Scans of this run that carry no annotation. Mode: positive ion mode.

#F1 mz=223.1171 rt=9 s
#m/z  RelativeIntensity
62.895  323
76.907  317
82.091  413
83.054  325
90.050  365
104.054  374
117.866  369
131.047  365
135.079  880
149.058  578
149.094  712
163.074  963
163.110  581
167.068  408
177.053  671
177.089  1000
177.127  348
181.084  383
193.875  396
195.063  424
205.084  641
205.120  619

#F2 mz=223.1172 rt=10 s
#m/z  RelativeIntensity
55.924  308
62.972  329
67.037  298
87.098  337
119.107  343
124.923  360
135.080  379
149.095  394
163.074  821
163.111  424
167.070  562
167.084  353
177.053  603
177.089  679
181.085  591
195.116  563
205.085  770
205.122  1000
205.159  358
221.144  358

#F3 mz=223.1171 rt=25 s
#m/z  RelativeIntensity
52.909  258
65.077  256
68.036  312
71.989  264
112.855  296
140.017  281
149.059  476
149.095  506
163.038  333
163.075  773
163.112  405
167.069  518
177.090  803
177.127  496
205.085  602
205.122  1000

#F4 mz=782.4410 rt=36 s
#m/z  RelativeIntensity
80.947  251
82.944  80
138.906  45
196.864  238
198.861  279
200.858  64
254.822  613
256.819  1000
258.816  401
260.814  28
312.781  140
314.778  363
316.774  201
318.773  26
370.738  94
372.736  310
374.731  250
376.727  42
430.694  113
432.690  128
434.683  42
488.653  30

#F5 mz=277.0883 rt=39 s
#m/z  RelativeIntensity
190.106  8
259.108  7
277.088  1000

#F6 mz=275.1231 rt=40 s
#m/z  RelativeIntensity
80.948  9
82.945  7
136.075  6
156.954  10
167.081  11
185.027  6
198.076  7
215.106  11
215.142  6
227.102  27
229.084  9
229.123  9
231.114  7
239.102  8
243.047  11
243.136  6
247.109  6
257.057  16
257.124  13
257.152  8
260.099  102
275.123  1000

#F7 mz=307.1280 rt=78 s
#m/z  RelativeIntensity
59.061  7
185.136  16
202.938  6
218.081  6
220.950  6
235.110  6
245.092  10
245.128  14
248.943  12
261.090  16
261.126  19
262.107  8
263.102  14
263.139  11
271.108  10
279.098  11
279.131  15
289.082  27
289.118  102
289.151  12
290.102  5
307.129  1000

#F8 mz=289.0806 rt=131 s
#m/z  RelativeIntensity
227.080  9
231.083  22
245.091  11
261.124  8
271.070  408
289.083  1000

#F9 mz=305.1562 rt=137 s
#m/z  RelativeIntensity
97.004  9
111.020  8
195.077  10
209.094  6
259.104  8
259.144  20
261.085  10
261.123  10
263.102  12
277.116  11
287.064  9
287.100  41
287.135  20
305.152  1000

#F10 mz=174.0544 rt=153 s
#m/z  RelativeIntensity
146.059  495
174.055  1000

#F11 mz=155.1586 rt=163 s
#m/z  RelativeIntensity
91.054  168
92.060  281
93.066  15
121.097  746
155.158  1000

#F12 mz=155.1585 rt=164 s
#m/z  RelativeIntensity
91.053  156
92.060  279
121.097  720
155.158  1000

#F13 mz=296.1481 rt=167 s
#m/z  RelativeIntensity
149.095  56
160.075  14
165.090  97
178.085  15
191.106  75
192.101  45
208.132  45
222.111  18
223.132  47
224.128  13
232.131  23
236.089  11
238.106  106
250.107  56
250.142  253
251.146  16
254.138  30
264.120  14
278.100  47
278.136  28
278.177  21
296.150  1000

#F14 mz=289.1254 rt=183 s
#m/z  RelativeIntensity
201.089  20
215.104  29
227.119  31
229.097  23
243.065  26
243.101  42
243.111  26
243.136  30
245.128  86
257.128  36
261.121  34
271.106  1000
271.133  33

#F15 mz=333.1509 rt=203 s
#m/z  RelativeIntensity
316.188  13
333.150  1000

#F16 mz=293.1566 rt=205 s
#m/z  RelativeIntensity
105.033  42
153.109  20
171.120  920
172.123  70
275.146  52
293.156  1000

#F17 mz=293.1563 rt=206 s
#m/z  RelativeIntensity
105.033  37
153.109  21
171.120  904
172.123  66
275.146  52
293.156  1000

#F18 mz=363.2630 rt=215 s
#m/z  RelativeIntensity
346.126  6
363.262  1000

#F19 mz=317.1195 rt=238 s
#m/z  RelativeIntensity
299.135  7
317.119  1000

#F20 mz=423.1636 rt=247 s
#m/z  RelativeIntensity
264.231  43
285.148  47
299.126  57
303.124  45
313.143  58
317.138  62
327.124  44
341.136  62
345.139  49
359.151  98
361.124  58
363.153  72
373.140  67
377.169  98
379.134  52
387.141  67
387.183  45
391.148  100
405.117  58
405.161  231
405.203  62
423.166  1000

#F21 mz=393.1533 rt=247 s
#m/z  RelativeIntensity
269.118  36
273.112  35
283.131  46
287.125  58
301.141  49
311.128  45
315.126  42
319.121  45
329.140  79
331.154  41
333.139  71
343.126  35
347.153  79
349.125  47
357.134  67
357.172  35
361.137  94
361.176  38
375.105  51
375.150  196
375.196  84
393.156  1000

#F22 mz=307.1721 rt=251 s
#m/z  RelativeIntensity
185.136  1000
186.139  80
307.172  679

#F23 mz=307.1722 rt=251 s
#m/z  RelativeIntensity
185.135  1000
186.139  83
307.172  722

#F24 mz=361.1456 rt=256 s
#m/z  RelativeIntensity
344.148  6
361.145  1000

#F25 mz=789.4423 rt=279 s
#m/z  RelativeIntensity
789.439  1000

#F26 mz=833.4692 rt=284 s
#m/z  RelativeIntensity
833.465  1000
833.598  41
833.662  34

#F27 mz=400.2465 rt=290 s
#m/z  RelativeIntensity
200.142  6
214.158  19
215.165  109
216.169  17
247.155  6
270.220  15
400.245  1000

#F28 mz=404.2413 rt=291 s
#m/z  RelativeIntensity
344.220  1000

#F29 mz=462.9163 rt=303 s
#m/z  RelativeIntensity
78.013  40
79.020  160
92.028  57
100.051  57
127.038  1000
135.046  74
158.055  46
163.015  60
178.064  54
210.053  69
236.069  70
241.028  46
268.059  37

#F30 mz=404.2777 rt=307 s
#m/z  RelativeIntensity
304.225  42
305.228  9
344.220  264
345.223  86
372.250  9
404.280  1000

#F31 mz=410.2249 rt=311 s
#m/z  RelativeIntensity
354.241  40
392.214  843
410.224  1000

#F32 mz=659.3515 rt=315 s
#m/z  RelativeIntensity
176.106  213
177.111  18
206.116  27
234.112  32
585.349  217
586.352  47
659.349  1000

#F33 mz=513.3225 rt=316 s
#m/z  RelativeIntensity
93.070  169
95.085  173
107.085  134
119.085  216
121.064  125
121.101  119
123.080  123
127.039  140
131.085  215
133.101  198
137.096  112
145.100  201
147.116  151
161.096  132
163.111  126
165.091  150
173.132  122
199.148  149
358.127  123
477.148  152
495.202  223
513.327  1000

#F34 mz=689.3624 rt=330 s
#m/z  RelativeIntensity
176.106  439
177.111  50
206.116  50
216.100  11
234.112  40
293.146  14
601.344  348
602.347  113
689.360  1000

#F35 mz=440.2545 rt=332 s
#m/z  RelativeIntensity
145.100  21
154.086  30
205.146  26
207.021  21
236.163  97
367.253  30
408.227  1000
422.162  22
422.207  206

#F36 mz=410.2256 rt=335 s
#m/z  RelativeIntensity
129.027  5
154.085  17
164.106  6
236.164  10
310.173  6
372.251  7
373.253  5
410.225  1000

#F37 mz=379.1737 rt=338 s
#m/z  RelativeIntensity
175.108  52
221.116  42
245.115  51
255.137  54
259.131  45
269.152  48
273.146  70
283.132  49
287.124  57
297.147  57
301.141  89
315.157  116
319.115  54
319.152  81
333.167  122
335.144  43
343.151  94
347.109  63
347.146  66
361.125  53
361.161  188
379.170  1000

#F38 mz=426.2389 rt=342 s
#m/z  RelativeIntensity
408.228  1000

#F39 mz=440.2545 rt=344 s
#m/z  RelativeIntensity
236.165  24
372.254  25
408.228  1000

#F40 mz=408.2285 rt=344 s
#m/z  RelativeIntensity
407.080  44
407.998  210
408.081  88
408.227  1000

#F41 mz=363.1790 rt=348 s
#m/z  RelativeIntensity
175.111  40
229.121  47
243.101  39
243.136  48
257.116  60
257.152  70
271.132  50
271.169  43
285.115  44
285.146  68
299.161  110
303.121  53
303.157  93
317.136  65
317.172  97
319.153  45
327.155  92
331.114  53
345.129  80
345.166  219
345.218  44
363.175  1000

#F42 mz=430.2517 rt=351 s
#m/z  RelativeIntensity
252.158  10
290.132  10
392.278  49
393.281  21
394.283  6
430.252  1000

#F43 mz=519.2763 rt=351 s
#m/z  RelativeIntensity
109.064  55
109.100  48
121.101  54
127.038  91
131.117  55
137.059  48
163.074  49
165.090  69
177.090  60
215.106  47
217.121  59
219.137  47
221.115  53
243.137  47
264.230  101
430.227  67
475.187  62
483.198  48
487.197  50
501.203  106
501.364  80
519.280  1000

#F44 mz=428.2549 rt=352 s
#m/z  RelativeIntensity
252.158  14
288.135  13
289.138  7
392.277  70
393.281  47
428.254  1000

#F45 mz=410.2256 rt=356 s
#m/z  RelativeIntensity
129.027  5
154.085  13
164.106  8
208.132  6
236.163  8
310.173  7
372.251  8
373.254  6
410.225  1000

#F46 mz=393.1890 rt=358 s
#m/z  RelativeIntensity
241.120  363
269.153  424
283.135  374
283.164  378
287.126  600
287.159  457
297.145  461
301.140  480
301.176  361
311.160  410
315.120  398
315.156  779
329.172  610
333.134  443
347.183  705
349.159  455
357.172  421
361.122  801
361.158  544
375.140  793
375.176  1000
375.215  416

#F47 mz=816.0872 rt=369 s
#m/z  RelativeIntensity
96.080  84
110.096  48
127.039  57
204.136  47
222.148  41
242.109  47
258.124  294
260.121  337
304.071  114
356.134  92
372.147  258
373.152  62
374.144  1000
375.148  61
376.142  385
413.973  43
431.984  51
496.088  38
558.051  37
578.017  172
596.028  182
816.087  174

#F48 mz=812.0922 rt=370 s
#m/z  RelativeIntensity
64.981  52
92.092  49
98.096  48
127.039  73
204.139  74
227.107  49
258.124  567
266.130  52
302.074  172
304.073  168
337.129  50
354.137  99
372.147  1000
374.145  379
411.978  76
416.108  50
446.727  47
469.340  48
538.043  50
556.054  84
574.021  165
592.029  239

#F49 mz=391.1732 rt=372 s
#m/z  RelativeIntensity
149.022  41
229.120  35
257.115  34
267.138  36
271.130  35
285.147  61
295.131  33
299.162  56
309.183  36
313.142  67
317.109  47
327.156  58
331.152  84
345.168  82
345.204  40
347.144  34
347.181  42
355.188  49
359.147  52
373.161  131
373.198  74
391.170  1000

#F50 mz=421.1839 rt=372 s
#m/z  RelativeIntensity
229.120  336
241.119  314
283.130  378
297.145  383
301.141  330
311.160  366
315.156  427
329.135  369
329.170  338
343.151  602
357.166  585
359.183  450
361.160  515
375.175  562
377.149  399
377.191  407
385.159  380
385.198  344
389.154  693
389.201  1000
403.120  322
403.170  796

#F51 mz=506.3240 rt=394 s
#m/z  RelativeIntensity
105.010  9
142.085  57
206.189  9
286.215  26
352.201  26
370.212  180
386.206  10
402.217  9
416.201  14
420.225  23
438.191  14
456.203  108
474.214  396
506.323  1000

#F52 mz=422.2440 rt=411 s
#m/z  RelativeIntensity
146.092  25
354.241  44
390.217  1000
391.220  149
422.245  221

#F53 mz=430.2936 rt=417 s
#m/z  RelativeIntensity
81.033  67
93.069  77
95.048  145
95.085  66
96.080  800
107.085  93
109.064  144
109.101  70
112.075  742
119.085  63
121.064  113
121.100  80
126.091  125
135.080  79
142.085  132
147.116  64
159.116  62
192.100  62
336.251  119
394.273  83
412.286  116
430.295  1000

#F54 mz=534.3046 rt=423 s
#m/z  RelativeIntensity
205.121  6
222.147  18
462.273  6
516.291  9
534.301  1000

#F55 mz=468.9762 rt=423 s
#m/z  RelativeIntensity
169.012  52
174.067  118
175.074  48
186.015  17
300.971  10
324.062  6
326.950  11
342.071  13
468.976  1000

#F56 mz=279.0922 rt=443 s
#m/z  RelativeIntensity
121.100  10
135.079  9
173.094  10
177.125  9
187.111  16
201.126  16
205.084  12
205.121  21
205.157  11
219.056  27
219.099  22
219.136  23
223.110  11
233.131  9
233.150  18
237.125  11
247.132  27
251.145  14
251.178  9
261.144  25
261.183  14
279.091  1000

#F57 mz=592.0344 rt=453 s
#m/z  RelativeIntensity
96.080  50
110.095  24
204.137  26
222.147  25
240.114  43
258.124  265
259.128  27
260.121  48
302.074  24
336.168  27
354.136  66
356.135  24
372.147  1000
373.150  143
374.144  387
375.146  36
411.979  37
429.989  44
452.073  30
454.070  64
574.022  52
592.032  380

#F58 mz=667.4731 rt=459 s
#m/z  RelativeIntensity
209.078  12
463.372  33
464.375  12
553.401  9
649.461  38
650.463  18
651.467  5
667.471  1000

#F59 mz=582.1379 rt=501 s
#m/z  RelativeIntensity
77.879  24
91.933  21
123.115  24
127.982  22
156.101  43
184.072  66
231.897  22
320.181  26
330.162  24
344.689  25
354.226  160
402.185  41
456.171  23
458.150  47
474.208  112
476.160  78
492.170  24
510.113  24
510.183  476
528.142  41
546.160  1000
582.134  143

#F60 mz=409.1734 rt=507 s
#m/z  RelativeIntensity
109.101  47
113.060  50
119.085  61
121.101  60
123.117  56
133.100  65
135.117  54
143.031  89
147.117  64
149.096  62
159.116  51
161.096  50
173.096  92
199.111  53
201.127  49
205.122  52
283.170  63
335.199  47
349.212  50
363.195  64
391.259  75
409.178  1000

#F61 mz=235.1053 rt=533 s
#m/z  RelativeIntensity
111.053  235
151.038  544
152.042  30
235.105  1000

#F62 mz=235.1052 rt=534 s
#m/z  RelativeIntensity
111.053  174
151.038  458
152.042  11
235.105  1000

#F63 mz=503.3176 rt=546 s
#m/z  RelativeIntensity
503.316  1000

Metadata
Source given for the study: environmental samples
MS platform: LTQ Orbitrap Elite
Run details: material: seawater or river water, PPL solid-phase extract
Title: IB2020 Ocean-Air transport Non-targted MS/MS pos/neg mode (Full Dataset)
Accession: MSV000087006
